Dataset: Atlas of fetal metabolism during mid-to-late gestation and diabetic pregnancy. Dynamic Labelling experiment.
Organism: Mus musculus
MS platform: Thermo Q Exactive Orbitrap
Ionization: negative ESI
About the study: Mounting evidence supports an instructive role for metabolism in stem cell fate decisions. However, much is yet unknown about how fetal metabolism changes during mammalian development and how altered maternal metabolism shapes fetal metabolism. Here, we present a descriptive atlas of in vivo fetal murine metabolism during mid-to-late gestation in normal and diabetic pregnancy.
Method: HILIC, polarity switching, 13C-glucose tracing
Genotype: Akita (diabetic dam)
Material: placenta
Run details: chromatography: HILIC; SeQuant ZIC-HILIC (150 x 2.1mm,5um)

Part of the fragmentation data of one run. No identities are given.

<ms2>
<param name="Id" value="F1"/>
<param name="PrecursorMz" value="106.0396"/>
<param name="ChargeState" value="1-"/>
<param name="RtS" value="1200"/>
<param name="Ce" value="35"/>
<masses>64.0178 65.0131 65.9970 79.0286 106.0396</masses>
<heights>9 19 2 1 100</heights>
</ms2>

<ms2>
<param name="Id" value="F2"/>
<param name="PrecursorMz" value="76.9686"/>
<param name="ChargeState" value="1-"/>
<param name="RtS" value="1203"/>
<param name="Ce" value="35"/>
<masses>58.9705 59.9659 59.9839 76.9686</masses>
<heights>3 1 2 100</heights>
</ms2>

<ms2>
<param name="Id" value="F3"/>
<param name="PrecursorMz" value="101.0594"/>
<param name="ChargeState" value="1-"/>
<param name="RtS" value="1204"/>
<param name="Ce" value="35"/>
<masses>56.9944 58.0282 60.9916 80.0102 101.0593</masses>
<heights>5 1 4 1 100</heights>
</ms2>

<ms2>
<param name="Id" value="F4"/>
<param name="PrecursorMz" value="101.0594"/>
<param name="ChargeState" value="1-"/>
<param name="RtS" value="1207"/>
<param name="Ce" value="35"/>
<masses>52.0756 59.0123 80.4863 83.2737 84.2138 85.5333</masses>
<heights>66 100 87 83 80 94</heights>
</ms2>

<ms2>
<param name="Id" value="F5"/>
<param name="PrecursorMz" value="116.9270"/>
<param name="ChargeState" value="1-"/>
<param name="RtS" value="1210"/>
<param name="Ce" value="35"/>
<masses>60.9916 72.9684 73.0280 90.0082 94.9915 99.0070 99.9243 100.9241 116.9270</masses>
<heights>4 1 18 13 6 2 23 1 100</heights>
</ms2>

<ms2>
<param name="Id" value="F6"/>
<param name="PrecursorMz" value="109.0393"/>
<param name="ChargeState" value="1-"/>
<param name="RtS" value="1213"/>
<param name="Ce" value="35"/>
<masses>65.9971 67.0174 67.0287 68.0126 83.0233</masses>
<heights>7 12 12 100 7</heights>
</ms2>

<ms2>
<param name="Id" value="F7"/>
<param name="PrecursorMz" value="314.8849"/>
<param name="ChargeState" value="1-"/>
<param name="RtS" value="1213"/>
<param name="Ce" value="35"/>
<masses>274.8911 296.8741 314.8844</masses>
<heights>12 95 100</heights>
</ms2>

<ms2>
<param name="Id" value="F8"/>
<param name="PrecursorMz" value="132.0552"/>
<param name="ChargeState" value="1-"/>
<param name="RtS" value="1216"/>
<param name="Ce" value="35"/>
<masses>65.0130 65.9969 91.0286 92.0126 92.0239 105.0441 106.0397 107.0237 115.0023 115.9192</masses>
<heights>85 24 86 21 30 24 100 39 23 58</heights>
</ms2>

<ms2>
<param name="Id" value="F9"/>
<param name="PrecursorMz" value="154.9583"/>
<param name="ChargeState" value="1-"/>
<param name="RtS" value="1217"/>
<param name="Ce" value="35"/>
<masses>76.9685 136.9478 154.9582</masses>
<heights>1 2 100</heights>
</ms2>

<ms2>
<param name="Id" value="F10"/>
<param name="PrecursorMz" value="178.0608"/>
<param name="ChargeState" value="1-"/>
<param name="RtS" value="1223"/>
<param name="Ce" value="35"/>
<masses>89.1030 102.9444 109.0391 136.0502 140.9762 156.9545 161.0440 164.0976</masses>
<heights>58 71 98 82 88 97 100 74</heights>
</ms2>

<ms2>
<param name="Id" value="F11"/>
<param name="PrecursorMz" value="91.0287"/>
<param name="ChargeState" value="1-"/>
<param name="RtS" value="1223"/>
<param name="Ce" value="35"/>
<masses>64.0178 65.0130 74.9893 75.9606 91.0287</masses>
<heights>6 10 34 7 100</heights>
</ms2>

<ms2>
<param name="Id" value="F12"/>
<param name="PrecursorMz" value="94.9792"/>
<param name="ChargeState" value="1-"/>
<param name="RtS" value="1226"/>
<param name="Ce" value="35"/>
<masses>76.9686 94.9792</masses>
<heights>100 42</heights>
</ms2>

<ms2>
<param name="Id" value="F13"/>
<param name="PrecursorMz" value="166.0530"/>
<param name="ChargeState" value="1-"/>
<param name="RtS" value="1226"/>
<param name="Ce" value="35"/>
<masses>79.9558 80.9636 166.0528</masses>
<heights>38 3 100</heights>
</ms2>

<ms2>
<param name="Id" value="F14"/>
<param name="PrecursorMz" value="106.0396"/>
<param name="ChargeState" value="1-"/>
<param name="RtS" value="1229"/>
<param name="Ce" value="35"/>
<masses>64.0178 65.0130 65.9969 79.0287 106.0395</masses>
<heights>8 20 2 1 100</heights>
</ms2>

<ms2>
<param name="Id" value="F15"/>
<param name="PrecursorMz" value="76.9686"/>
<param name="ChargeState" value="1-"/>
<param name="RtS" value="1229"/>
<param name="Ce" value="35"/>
<masses>58.9705 59.9658 59.9838 76.9685</masses>
<heights>2 1 2 100</heights>
</ms2>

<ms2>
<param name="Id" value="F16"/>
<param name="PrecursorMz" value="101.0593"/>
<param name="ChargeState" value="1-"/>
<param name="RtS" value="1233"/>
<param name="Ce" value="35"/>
<masses>56.9943 57.0331 58.0281 60.9917 61.9708 73.0391 80.0103 83.9864 101.0593</masses>
<heights>7 1 1 5 1 1 1 1 100</heights>
</ms2>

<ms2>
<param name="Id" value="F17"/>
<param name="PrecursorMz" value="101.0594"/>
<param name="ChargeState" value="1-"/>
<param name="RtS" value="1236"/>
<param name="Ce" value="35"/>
<masses>55.7801 59.0123 96.0444</masses>
<heights>81 100 92</heights>
</ms2>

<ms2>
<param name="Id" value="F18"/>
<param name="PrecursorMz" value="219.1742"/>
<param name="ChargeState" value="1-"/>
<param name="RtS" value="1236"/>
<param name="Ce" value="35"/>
<masses>219.1146 219.1743 219.1966</masses>
<heights>1 100 2</heights>
</ms2>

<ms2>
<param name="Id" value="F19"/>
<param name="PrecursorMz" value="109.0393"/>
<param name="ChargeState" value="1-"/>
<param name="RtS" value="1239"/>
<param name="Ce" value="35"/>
<masses>65.9970 67.0287 68.0127 83.0235 92.9632</masses>
<heights>11 11 100 9 6</heights>
</ms2>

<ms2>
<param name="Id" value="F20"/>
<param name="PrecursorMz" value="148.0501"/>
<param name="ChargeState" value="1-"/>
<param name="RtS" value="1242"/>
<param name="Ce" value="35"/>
<masses>65.0130 65.9970 67.0285 81.0442 106.0395 107.0235 108.0552 122.0234 122.0345 123.0189</masses>
<heights>44 66 44 44 100 63 57 37 71 46</heights>
</ms2>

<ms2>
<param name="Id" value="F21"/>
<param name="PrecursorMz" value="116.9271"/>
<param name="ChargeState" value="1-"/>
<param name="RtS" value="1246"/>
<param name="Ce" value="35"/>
<masses>60.9916 73.0280 90.0082 94.9916 99.0070 99.9243 100.9779 116.9270</masses>
<heights>3 20 14 6 2 23 1 100</heights>
</ms2>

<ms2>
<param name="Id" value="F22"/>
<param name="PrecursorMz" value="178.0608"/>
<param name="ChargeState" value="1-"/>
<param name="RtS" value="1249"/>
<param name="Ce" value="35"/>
<masses>51.0114 67.0285 82.0396 92.0592 95.0236 109.0390 110.0347 137.0346</masses>
<heights>36 40 93 42 59 100 59 52</heights>
</ms2>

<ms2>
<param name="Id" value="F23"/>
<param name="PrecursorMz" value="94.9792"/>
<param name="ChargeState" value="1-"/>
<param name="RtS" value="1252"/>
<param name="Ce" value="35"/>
<masses>76.9685 94.9792</masses>
<heights>100 41</heights>
</ms2>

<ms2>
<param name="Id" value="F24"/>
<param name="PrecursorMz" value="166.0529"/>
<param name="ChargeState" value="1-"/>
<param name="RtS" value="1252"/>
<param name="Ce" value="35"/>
<masses>79.9558 80.9636 166.0528</masses>
<heights>40 3 100</heights>
</ms2>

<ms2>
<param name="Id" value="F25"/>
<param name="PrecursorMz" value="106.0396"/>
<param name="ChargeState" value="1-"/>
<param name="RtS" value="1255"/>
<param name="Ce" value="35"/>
<masses>64.0178 65.0130 65.9969 106.0395</masses>
<heights>10 20 2 100</heights>
</ms2>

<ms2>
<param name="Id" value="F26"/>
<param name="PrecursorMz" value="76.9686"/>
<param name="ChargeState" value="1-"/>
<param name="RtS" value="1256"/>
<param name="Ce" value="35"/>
<masses>58.9705 59.9658 59.9838 76.9685</masses>
<heights>2 1 3 100</heights>
</ms2>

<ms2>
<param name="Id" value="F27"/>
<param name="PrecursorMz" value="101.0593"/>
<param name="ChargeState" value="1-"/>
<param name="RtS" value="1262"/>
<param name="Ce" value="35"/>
<masses>56.9942 58.0283 60.9917 93.9029 101.0593</masses>
<heights>4 2 4 1 100</heights>
</ms2>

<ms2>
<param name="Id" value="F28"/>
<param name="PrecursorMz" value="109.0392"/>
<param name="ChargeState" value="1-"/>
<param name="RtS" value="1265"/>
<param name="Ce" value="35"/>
<masses>65.9969 67.0174 67.0284 68.0127 69.0159 83.0232 83.0488 98.1146</masses>
<heights>6 9 9 100 6 7 6 6</heights>
</ms2>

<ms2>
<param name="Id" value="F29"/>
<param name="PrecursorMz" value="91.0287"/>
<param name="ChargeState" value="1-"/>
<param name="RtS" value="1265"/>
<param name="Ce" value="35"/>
<masses>50.0021 64.0177 65.0130 74.9893 75.9607 91.0286</masses>
<heights>2 4 11 35 4 100</heights>
</ms2>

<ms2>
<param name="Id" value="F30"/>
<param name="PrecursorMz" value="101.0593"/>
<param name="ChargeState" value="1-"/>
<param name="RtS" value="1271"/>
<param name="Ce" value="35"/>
<masses>54.5997 61.1109 61.7315 62.2286 80.0004 85.0279</masses>
<heights>83 74 84 78 91 100</heights>
</ms2>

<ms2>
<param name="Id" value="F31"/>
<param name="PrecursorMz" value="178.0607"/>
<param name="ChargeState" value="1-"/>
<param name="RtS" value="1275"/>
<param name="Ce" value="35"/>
<masses>56.9945 97.0394 109.0387 125.0427 136.0495 152.0451 154.1981</masses>
<heights>45 46 100 50 77 68 47</heights>
</ms2>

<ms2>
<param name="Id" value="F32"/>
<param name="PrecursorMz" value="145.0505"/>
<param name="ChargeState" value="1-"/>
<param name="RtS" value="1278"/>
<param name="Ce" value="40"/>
<masses>65.0130 65.9969 67.0287 85.0280 87.0072 105.0442 106.0395 120.0188 120.0551 121.0393</masses>
<heights>83 46 27 25 35 66 100 45 26 45</heights>
</ms2>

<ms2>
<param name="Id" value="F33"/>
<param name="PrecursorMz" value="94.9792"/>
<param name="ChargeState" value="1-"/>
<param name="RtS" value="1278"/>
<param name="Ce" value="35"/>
<masses>76.9685 94.9792</masses>
<heights>100 41</heights>
</ms2>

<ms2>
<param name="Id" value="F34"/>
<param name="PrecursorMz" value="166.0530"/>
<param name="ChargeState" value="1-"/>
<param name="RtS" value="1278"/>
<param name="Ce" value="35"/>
<masses>79.9558 80.9636 166.0528</masses>
<heights>41 3 100</heights>
</ms2>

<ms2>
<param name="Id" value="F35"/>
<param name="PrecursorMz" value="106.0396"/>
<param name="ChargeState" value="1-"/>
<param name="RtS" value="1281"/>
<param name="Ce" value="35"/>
<masses>64.0178 65.0131 65.9971 79.0286 106.0395</masses>
<heights>9 22 2 1 100</heights>
</ms2>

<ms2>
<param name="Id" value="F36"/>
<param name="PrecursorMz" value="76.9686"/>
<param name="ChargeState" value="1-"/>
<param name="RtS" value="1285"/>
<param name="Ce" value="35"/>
<masses>58.9704 59.9657 59.9838 76.9685</masses>
<heights>2 1 3 100</heights>
</ms2>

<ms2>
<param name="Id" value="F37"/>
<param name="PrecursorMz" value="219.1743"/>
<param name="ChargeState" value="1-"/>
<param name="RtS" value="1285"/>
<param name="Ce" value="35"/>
<masses>126.9592 219.1742</masses>
<heights>1 100</heights>
</ms2>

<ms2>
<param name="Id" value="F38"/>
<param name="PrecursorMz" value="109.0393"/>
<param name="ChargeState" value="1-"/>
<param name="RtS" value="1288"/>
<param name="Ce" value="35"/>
<masses>58.0281 65.9969 67.0172 67.0285 68.0127 69.0445 83.0235 100.9653</masses>
<heights>6 9 6 14 100 6 11 4</heights>
</ms2>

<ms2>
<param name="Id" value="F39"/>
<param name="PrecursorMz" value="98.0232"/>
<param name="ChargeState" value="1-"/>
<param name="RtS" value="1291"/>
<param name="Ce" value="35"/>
<masses>68.0125 68.9940 70.0284 89.9050 98.0233</masses>
<heights>1 3 2 1 100</heights>
</ms2>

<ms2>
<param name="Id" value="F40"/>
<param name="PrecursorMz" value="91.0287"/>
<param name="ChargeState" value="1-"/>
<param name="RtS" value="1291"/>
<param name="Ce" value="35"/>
<masses>64.0178 65.0130 74.9893 75.9606 91.0286</masses>
<heights>6 12 29 5 100</heights>
</ms2>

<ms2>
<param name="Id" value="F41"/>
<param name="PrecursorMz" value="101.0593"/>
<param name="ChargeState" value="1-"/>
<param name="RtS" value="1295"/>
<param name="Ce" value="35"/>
<masses>52.9013 59.0124 74.0944 81.1001</masses>
<heights>85 90 93 100</heights>
</ms2>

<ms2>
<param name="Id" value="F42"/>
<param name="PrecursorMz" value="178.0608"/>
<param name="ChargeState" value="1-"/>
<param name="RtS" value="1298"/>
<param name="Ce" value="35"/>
<masses>65.9970 82.0394 96.0070 109.0394 111.0181 122.0354 133.8267 136.0510 161.0456 170.9413</masses>
<heights>63 60 66 81 50 70 52 100 55 55</heights>
</ms2>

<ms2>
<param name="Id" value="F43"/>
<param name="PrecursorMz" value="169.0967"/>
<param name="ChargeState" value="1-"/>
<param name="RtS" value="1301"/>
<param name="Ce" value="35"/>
<masses>71.0122 88.1222 93.9934 125.0958 141.8814 142.0392 142.8469 150.9692 158.0022 169.0969</masses>
<heights>10 3 3 9 3 6 3 12 3 100</heights>
</ms2>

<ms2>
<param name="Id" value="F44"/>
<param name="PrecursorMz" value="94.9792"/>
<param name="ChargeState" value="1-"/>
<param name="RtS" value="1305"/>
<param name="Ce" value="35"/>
<masses>76.9685 94.9792</masses>
<heights>100 42</heights>
</ms2>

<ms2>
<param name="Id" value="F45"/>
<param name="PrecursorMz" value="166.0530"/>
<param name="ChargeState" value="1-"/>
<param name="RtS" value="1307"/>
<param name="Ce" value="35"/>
<masses>79.9558 80.9636 166.0528</masses>
<heights>39 3 100</heights>
</ms2>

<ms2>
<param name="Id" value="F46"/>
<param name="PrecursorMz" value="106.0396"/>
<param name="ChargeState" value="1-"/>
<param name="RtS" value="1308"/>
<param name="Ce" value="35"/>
<masses>64.0178 65.0130 65.9971 79.0285 106.0395</masses>
<heights>9 19 3 1 100</heights>
</ms2>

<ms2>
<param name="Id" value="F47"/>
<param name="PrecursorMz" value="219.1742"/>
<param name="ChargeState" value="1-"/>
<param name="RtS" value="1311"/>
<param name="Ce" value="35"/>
<masses>219.1140 219.1742</masses>
<heights>1 100</heights>
</ms2>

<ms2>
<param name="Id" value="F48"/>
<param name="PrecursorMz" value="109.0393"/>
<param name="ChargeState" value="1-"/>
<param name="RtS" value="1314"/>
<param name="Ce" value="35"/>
<masses>65.9970 67.0286 68.0127 69.0442 83.0235 83.0487 84.0079</masses>
<heights>13 8 100 5 8 5 5</heights>
</ms2>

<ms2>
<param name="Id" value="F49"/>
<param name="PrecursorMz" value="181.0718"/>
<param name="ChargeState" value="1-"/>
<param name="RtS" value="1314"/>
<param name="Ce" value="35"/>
<masses>74.0144 104.8791 119.9083</masses>
<heights>77 80 100</heights>
</ms2>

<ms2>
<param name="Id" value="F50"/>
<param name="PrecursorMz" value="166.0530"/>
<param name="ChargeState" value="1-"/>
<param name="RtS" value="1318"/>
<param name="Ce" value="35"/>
<masses>71.0121 77.9758 81.9516 82.9594 85.0392 97.9878 98.0231 126.0655 141.0294 150.9693</masses>
<heights>8 6 100 10 14 6 10 8 9 17</heights>
</ms2>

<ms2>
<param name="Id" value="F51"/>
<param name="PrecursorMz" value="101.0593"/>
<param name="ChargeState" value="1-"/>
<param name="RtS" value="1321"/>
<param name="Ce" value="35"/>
<masses>56.9942 58.0283 60.9915 64.9816 73.0391 74.0231 80.0101 92.0966 101.0592</masses>
<heights>5 1 4 1 2 1 2 1 100</heights>
</ms2>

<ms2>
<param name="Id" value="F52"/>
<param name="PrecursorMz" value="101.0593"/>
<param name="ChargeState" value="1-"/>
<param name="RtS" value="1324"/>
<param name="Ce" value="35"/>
<masses>51.9372 53.1714 54.1550 59.0125 63.1446</masses>
<heights>76 87 77 91 100</heights>
</ms2>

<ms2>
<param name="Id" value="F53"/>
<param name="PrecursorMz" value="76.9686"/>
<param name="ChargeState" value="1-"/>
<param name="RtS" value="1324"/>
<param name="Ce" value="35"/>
<masses>58.9704 59.9659 59.9838 76.9685</masses>
<heights>2 1 3 100</heights>
</ms2>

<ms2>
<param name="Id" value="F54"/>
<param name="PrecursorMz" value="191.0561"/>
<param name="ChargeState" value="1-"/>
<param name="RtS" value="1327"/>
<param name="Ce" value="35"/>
<masses>82.0392 122.0338 124.8384 135.1606 137.0228 154.9581 166.0615 174.8992</masses>
<heights>29 35 30 32 38 100 46 44</heights>
</ms2>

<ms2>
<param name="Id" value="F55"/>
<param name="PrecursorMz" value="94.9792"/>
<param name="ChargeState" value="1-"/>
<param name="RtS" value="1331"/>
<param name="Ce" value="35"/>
<masses>76.9685 94.9792</masses>
<heights>100 42</heights>
</ms2>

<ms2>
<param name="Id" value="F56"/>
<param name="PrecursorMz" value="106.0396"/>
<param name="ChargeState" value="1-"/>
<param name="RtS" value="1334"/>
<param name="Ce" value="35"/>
<masses>64.0178 65.0130 65.9971 79.0287 106.0395</masses>
<heights>9 20 3 2 100</heights>
</ms2>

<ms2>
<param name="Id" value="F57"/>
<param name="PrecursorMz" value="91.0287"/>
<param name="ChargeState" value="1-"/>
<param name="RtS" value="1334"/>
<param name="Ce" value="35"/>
<masses>50.0022 64.0179 65.0130 74.9893 75.9607 91.0286</masses>
<heights>2 5 12 32 4 100</heights>
</ms2>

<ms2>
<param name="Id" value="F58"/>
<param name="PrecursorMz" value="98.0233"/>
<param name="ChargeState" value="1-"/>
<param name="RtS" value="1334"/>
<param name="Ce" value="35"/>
<masses>66.0081 68.0234 68.9941 70.0284 74.8966 80.0124 98.0232</masses>
<heights>2 1 2 2 1 1 100</heights>
</ms2>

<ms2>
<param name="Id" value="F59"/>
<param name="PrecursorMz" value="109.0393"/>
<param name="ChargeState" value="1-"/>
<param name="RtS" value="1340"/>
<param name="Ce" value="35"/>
<masses>65.9969 67.0287 68.0127 83.0235 83.0488 84.0077</masses>
<heights>7 10 100 10 7 5</heights>
</ms2>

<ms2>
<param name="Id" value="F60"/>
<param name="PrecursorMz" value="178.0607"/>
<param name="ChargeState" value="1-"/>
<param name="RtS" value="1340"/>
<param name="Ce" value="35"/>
<masses>77.0585 79.9560 95.0234 109.0393 126.1378 134.0346 136.0504 137.0459 138.8385 156.9548</masses>
<heights>37 39 67 100 39 40 46 47 44 42</heights>
</ms2>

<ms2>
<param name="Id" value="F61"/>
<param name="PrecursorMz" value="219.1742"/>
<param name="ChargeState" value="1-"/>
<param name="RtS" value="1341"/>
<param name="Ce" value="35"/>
<masses>133.0391 180.8053 219.1742</masses>
<heights>1 1 100</heights>
</ms2>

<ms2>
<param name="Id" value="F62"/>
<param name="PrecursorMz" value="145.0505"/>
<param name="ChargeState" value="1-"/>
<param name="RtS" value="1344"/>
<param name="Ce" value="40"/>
<masses>65.0130 65.9970 67.0287 82.0396 91.0285 105.0444 106.0396 120.0189 120.0551 121.0390</masses>
<heights>79 43 25 24 19 64 100 33 32 38</heights>
</ms2>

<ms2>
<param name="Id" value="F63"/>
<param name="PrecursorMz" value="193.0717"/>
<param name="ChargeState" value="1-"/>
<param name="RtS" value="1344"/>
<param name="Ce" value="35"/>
<masses>104.9526 116.9268 130.9913 154.9584 161.0997 176.8939 176.9279 176.9407 177.8993</masses>
<heights>5 12 13 99 6 100 22 14 6</heights>
</ms2>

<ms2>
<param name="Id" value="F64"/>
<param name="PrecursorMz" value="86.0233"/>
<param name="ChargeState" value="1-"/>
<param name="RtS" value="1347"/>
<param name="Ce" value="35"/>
<masses>68.0127 76.9234 86.0232</masses>
<heights>5 3 100</heights>
</ms2>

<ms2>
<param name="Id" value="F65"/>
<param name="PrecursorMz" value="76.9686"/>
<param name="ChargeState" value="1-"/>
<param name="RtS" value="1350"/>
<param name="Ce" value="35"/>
<masses>58.9705 59.9838 76.9685</masses>
<heights>2 5 100</heights>
</ms2>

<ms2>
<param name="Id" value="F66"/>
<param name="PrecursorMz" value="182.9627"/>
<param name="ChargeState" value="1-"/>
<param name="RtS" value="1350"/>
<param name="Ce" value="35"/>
<masses>57.0712 112.9596 132.0498 143.0480 156.0547</masses>
<heights>9 100 9 10 18</heights>
</ms2>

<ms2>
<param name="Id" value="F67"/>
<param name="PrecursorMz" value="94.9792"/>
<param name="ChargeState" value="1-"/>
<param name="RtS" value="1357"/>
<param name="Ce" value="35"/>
<masses>76.9685 94.9792</masses>
<heights>100 40</heights>
</ms2>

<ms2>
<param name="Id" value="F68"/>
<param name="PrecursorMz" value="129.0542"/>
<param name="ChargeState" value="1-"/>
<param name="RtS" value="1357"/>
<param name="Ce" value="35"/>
<masses>57.0331 58.9924 65.0129 68.9942 85.0279 87.0547 89.0130 111.0435 129.0545</masses>
<heights>6 100 21 89 26 9 13 14 32</heights>
</ms2>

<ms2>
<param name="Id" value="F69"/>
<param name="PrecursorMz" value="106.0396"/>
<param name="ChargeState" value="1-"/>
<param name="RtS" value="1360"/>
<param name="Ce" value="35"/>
<masses>64.0178 65.0130 65.9971 79.0286 106.0395</masses>
<heights>10 20 3 1 100</heights>
</ms2>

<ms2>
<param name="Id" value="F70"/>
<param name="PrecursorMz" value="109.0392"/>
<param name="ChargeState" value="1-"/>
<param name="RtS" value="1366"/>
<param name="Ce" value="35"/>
<masses>65.9970 67.0286 68.0127 83.0235 83.0488</masses>
<heights>6 7 100 9 4</heights>
</ms2>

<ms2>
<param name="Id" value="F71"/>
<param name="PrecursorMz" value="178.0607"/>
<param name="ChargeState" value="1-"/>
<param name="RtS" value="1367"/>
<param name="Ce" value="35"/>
<masses>56.9945 81.0444 82.0393 92.0089 109.0394 110.0347 122.0349 122.9658 134.9706 152.0453</masses>
<heights>47 49 56 38 100 50 39 88 42 60</heights>
</ms2>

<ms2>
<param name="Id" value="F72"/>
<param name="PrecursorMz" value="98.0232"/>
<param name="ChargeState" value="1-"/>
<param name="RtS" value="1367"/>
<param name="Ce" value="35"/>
<masses>50.9691 66.0081 68.0238 68.9941 70.0282 71.0123 80.0126 80.0237 98.0232</masses>
<heights>1 1 1 2 2 1 2 2 100</heights>
</ms2>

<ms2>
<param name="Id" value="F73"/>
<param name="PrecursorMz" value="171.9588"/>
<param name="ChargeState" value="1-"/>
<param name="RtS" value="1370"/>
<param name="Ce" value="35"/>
<masses>65.9946 130.0397 145.0396 145.0505 154.9458 154.9584</masses>
<heights>20 6 6 7 100 32</heights>
</ms2>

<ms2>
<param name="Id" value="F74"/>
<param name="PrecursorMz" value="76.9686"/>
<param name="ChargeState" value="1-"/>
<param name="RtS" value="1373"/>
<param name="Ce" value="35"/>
<masses>58.9704 59.9838 76.9685</masses>
<heights>1 8 100</heights>
</ms2>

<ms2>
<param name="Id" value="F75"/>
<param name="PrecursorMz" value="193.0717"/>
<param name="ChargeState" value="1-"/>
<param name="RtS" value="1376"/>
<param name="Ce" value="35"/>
<masses>116.9270 154.9583 176.8939 176.9274 176.9413 177.8928</masses>
<heights>16 39 100 31 7 8</heights>
</ms2>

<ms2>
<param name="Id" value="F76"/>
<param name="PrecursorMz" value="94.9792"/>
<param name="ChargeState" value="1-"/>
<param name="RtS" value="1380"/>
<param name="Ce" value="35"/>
<masses>76.9685 94.9791</masses>
<heights>100 26</heights>
</ms2>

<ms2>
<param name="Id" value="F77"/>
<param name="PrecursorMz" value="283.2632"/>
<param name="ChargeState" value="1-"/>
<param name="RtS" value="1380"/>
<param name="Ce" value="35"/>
<masses>274.9367 283.2629</masses>
<heights>1 100</heights>
</ms2>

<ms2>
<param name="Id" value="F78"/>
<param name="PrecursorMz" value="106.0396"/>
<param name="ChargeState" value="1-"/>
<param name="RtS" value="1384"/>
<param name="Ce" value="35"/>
<masses>64.0178 65.0130 69.1005 106.0395</masses>
<heights>12 19 1 100</heights>
</ms2>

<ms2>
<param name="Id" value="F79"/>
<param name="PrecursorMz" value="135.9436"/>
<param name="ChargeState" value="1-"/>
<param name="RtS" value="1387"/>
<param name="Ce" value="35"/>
<masses>109.9404 135.9435</masses>
<heights>100 64</heights>
</ms2>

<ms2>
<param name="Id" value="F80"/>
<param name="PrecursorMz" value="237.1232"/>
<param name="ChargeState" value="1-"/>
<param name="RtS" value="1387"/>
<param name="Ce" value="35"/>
<masses>130.9761 137.0709 142.8242 150.9050 165.0667 180.0774 188.9379 193.1330 206.9486 237.1234</masses>
<heights>1 1 1 1 1 1 9 17 5 100</heights>
</ms2>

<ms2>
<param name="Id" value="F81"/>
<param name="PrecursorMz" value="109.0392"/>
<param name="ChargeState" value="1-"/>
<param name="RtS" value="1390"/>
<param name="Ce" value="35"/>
<masses>68.0126 82.2685 83.0489 91.1729</masses>
<heights>80 50 75 100</heights>
</ms2>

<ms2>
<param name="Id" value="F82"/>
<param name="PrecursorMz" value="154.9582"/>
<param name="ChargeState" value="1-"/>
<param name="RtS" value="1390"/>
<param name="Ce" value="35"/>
<masses>51.0639 111.0801 127.1116 154.9583</masses>
<heights>1 2 2 100</heights>
</ms2>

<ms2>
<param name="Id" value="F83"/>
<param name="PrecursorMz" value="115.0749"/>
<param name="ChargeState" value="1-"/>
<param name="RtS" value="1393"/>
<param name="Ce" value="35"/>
<masses>56.9944 59.0124 59.9837 71.0123 71.0487 73.0391 87.0548 97.0278 99.9240 115.0748</masses>
<heights>4 4 8 27 21 7 10 5 10 100</heights>
</ms2>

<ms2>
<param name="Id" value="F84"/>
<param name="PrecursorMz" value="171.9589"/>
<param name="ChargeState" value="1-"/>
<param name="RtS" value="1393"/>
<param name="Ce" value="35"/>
<masses>65.9946 94.9792 96.9583 154.9457 154.9582</masses>
<heights>77 8 8 100 58</heights>
</ms2>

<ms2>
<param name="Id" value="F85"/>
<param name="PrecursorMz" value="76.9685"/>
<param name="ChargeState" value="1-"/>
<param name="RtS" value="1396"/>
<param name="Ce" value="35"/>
<masses>58.9704 59.9658 76.9685</masses>
<heights>1 1 100</heights>
</ms2>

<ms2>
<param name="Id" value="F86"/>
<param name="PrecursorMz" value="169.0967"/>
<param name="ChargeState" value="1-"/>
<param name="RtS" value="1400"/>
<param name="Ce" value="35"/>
<masses>71.0121 82.0289 95.9870 125.0957 129.9599 140.0708 169.0969</masses>
<heights>7 3 3 7 3 4 100</heights>
</ms2>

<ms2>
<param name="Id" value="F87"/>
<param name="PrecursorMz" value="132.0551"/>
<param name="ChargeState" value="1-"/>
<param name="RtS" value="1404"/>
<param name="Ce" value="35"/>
<masses>65.0129 71.0122 74.9577 80.9636 106.0397 115.9192 116.9194</masses>
<heights>9 4 5 8 11 100 7</heights>
</ms2>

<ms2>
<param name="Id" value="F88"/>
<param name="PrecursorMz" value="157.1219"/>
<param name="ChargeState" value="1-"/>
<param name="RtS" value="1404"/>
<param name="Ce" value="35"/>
<masses>56.9943 65.0130 94.9914 113.0593 113.0961 129.0543 130.0397 134.9719 157.1219</masses>
<heights>1 2 4 7 2 2 6 12 100</heights>
</ms2>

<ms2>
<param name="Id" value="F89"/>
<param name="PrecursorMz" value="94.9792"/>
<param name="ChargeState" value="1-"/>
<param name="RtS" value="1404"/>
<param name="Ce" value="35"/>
<masses>76.9685 94.9791</masses>
<heights>100 48</heights>
</ms2>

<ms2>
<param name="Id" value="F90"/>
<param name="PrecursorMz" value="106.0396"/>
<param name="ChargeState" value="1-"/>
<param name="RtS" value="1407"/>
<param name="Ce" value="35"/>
<masses>64.0177 65.0130 68.0673 89.1094 106.0395</masses>
<heights>10 16 1 1 100</heights>
</ms2>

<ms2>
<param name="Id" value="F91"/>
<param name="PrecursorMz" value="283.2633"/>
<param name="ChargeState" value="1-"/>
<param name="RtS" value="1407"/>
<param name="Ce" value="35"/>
<masses>274.9365 283.2631</masses>
<heights>1 100</heights>
</ms2>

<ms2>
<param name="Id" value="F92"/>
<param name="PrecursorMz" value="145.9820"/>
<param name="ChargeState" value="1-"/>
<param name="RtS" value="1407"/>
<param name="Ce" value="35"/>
<masses>55.9910 56.9943 103.0168 105.0443 119.0237</masses>
<heights>62 80 84 100 82</heights>
</ms2>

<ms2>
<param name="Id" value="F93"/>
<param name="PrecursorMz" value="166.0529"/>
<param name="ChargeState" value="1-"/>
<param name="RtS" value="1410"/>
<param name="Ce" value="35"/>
<masses>79.9558 80.9637 166.0529</masses>
<heights>38 4 100</heights>
</ms2>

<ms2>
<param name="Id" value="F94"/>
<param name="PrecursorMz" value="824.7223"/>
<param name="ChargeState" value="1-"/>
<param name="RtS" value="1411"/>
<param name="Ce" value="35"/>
<masses>68.0897 188.9377 206.9474 242.8007 506.8302 612.7935 676.0887</masses>
<heights>10 14 13 10 31 100 13</heights>
</ms2>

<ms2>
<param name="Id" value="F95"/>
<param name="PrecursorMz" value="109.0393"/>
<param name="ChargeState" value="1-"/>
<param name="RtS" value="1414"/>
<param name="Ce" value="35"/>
<masses>53.1373 61.3014 68.0127 71.9535 77.0792 91.1740 105.5211</masses>
<heights>42 48 100 58 54 67 52</heights>
</ms2>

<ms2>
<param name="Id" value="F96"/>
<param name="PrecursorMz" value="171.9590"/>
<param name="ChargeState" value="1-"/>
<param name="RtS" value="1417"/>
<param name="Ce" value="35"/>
<masses>65.9947 75.9767 79.9565 84.0807 154.9458 154.9583</masses>
<heights>100 13 13 13 79 67</heights>
</ms2>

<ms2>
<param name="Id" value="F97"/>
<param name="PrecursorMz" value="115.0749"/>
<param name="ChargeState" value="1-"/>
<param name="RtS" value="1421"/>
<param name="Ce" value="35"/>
<masses>59.0124 59.9837 71.0123 71.0487 73.0394 87.0551 99.9240 115.0748</masses>
<heights>4 8 30 28 4 7 13 100</heights>
</ms2>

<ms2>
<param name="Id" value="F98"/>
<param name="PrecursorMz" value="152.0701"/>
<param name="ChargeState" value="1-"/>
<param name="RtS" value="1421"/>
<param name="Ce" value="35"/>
<masses>79.9557 80.9636 117.9869 122.0359 131.9401 152.0700</masses>
<heights>68 67 30 57 29 100</heights>
</ms2>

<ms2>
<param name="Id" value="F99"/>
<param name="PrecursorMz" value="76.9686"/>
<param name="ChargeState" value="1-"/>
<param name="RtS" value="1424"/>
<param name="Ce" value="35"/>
<masses>58.9704 59.9658 76.9685</masses>
<heights>1 1 100</heights>
</ms2>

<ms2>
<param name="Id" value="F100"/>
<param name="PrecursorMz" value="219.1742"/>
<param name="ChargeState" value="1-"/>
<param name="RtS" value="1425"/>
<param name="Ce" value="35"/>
<masses>86.9278 154.9192 219.1742</masses>
<heights>1 1 100</heights>
</ms2>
